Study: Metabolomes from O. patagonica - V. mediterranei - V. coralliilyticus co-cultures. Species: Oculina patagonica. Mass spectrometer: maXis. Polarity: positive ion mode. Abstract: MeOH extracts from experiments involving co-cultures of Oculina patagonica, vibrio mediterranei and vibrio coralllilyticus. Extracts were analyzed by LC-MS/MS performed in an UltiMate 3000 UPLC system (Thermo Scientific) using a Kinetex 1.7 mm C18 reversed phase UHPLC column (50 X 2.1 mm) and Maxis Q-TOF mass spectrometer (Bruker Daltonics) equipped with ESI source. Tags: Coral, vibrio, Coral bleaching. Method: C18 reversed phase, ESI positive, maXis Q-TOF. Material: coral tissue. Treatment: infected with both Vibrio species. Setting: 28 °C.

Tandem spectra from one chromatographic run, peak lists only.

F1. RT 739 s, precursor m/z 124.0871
106.0678;164,
107.0781;51,
108.0736;173,
108.9514;79,
109.0907;180,
124.0852;1000

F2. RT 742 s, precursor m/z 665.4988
148.0112;255,
200.9236;104,
209.9948;69,
256.8241;64,
273.0022;88,
354.7613;77,
384.2141;59,
405.8448;87,
439.3808;59,
540.0212;149,
540.4786;125,
558.4613;77,
558.4949;123,
559.4883;75,
599.3704;79,
622.0227;1000,
623.0338;90,
665.5085;106

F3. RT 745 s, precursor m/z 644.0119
107.0857;91,
175.1311;92,
244.8674;82,
262.2483;162,
263.2592;72,
334.3066;134,
419.2436;75,
479.5399;80,
500.4822;104,
501.4872;158,
515.6033;94,
518.4891;212,
519.4079;83,
519.4960;249,
532.6606;75,
582.0030;76,
626.5195;72,
644.0132;1000

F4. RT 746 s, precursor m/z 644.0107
97.1312;208,
119.0894;231,
133.1053;170,
262.2471;252,
279.8045;150,
280.2614;223,
315.0157;189,
334.3148;153,
438.1841;141,
441.0122;143,
500.4330;134,
500.4831;485,
501.4802;238,
518.4868;308,
529.3481;214,
532.6278;167,
556.2744;151,
644.0122;1000

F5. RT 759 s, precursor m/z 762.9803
203.0390;128,
457.1172;154,
477.9897;141,
483.2464;136,
530.6818;143,
540.0009;316,
543.0492;132,
602.0237;460,
675.9761;165,
677.8906;169,
677.9621;1000,
678.9444;179,
695.9619;437,
696.9646;151,
705.9814;278,
721.9675;723,
739.9626;259,
741.9635;132

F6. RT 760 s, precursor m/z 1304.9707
324.9221;109,
373.7639;97,
524.0923;94,
622.0345;125,
622.0637;118,
670.5836;84,
683.9628;147,
701.9717;1000,
702.9728;145,
703.9675;369,
704.9568;148,
711.9560;358,
713.9671;169,
721.9514;87,
802.0912;87,
851.9344;104,
1176.6179;76,
1304.9844;449

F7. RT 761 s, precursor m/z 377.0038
102.9425;182,
115.9605;1000,
116.9695;215,
133.9679;365,
151.9859;238,
156.8355;176,
182.9757;178,
215.0365;172,
250.9496;176,
254.8435;250,
274.3240;223,
274.8565;207,
282.9758;242,
287.8046;193,
287.9420;191,
289.2089;170,
335.0243;178,
375.2171;180

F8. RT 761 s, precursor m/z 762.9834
482.7898;120,
520.0006;120,
540.0026;304,
541.0268;149,
602.0254;451,
604.0374;125,
616.8527;127,
622.0431;263,
675.9921;124,
676.2175;149,
677.9623;1000,
686.2067;139,
695.9744;393,
696.9769;377,
706.9814;173,
719.9489;164,
721.9510;611,
739.9648;458

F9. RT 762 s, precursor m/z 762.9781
122.9641;187,
230.8883;170,
353.9290;174,
481.4127;170,
540.0047;342,
547.8577;185,
602.0284;566,
604.9868;193,
622.0249;230,
677.8857;181,
677.9554;1000,
695.9631;311,
695.9980;292,
697.9831;208,
719.9216;213,
721.9587;770,
722.9592;302,
739.9713;187

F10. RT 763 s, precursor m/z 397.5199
113.9664;273,
115.9609;1000,
133.9715;470,
179.0466;171,
187.9489;171,
199.8174;157,
246.9212;160,
247.9321;212,
251.9215;160,
267.9428;191,
269.9326;310,
307.9799;239,
311.9432;310,
327.9859;168,
334.9414;169,
373.9653;209,
375.9572;175,
393.9645;172

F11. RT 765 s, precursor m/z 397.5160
113.9634;197,
115.9598;1000,
133.9740;186,
212.9904;141,
230.9701;139,
277.9660;186,
286.9789;203,
295.9750;176,
305.9774;142,
309.9486;276,
315.9874;171,
316.9468;195,
316.9803;265,
327.9819;260,
328.9828;291,
338.9977;199,
347.9987;198,
355.1993;149

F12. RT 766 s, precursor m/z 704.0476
141.0730;141,
324.9200;167,
338.9156;136,
353.9534;121,
438.2615;167,
439.7405;146,
444.7611;92,
491.1718;121,
550.7140;142,
581.7544;90,
591.6841;98,
622.0265;267,
644.0165;1000,
645.0099;398,
645.9873;121,
680.0124;213,
685.9362;115,
694.9860;126
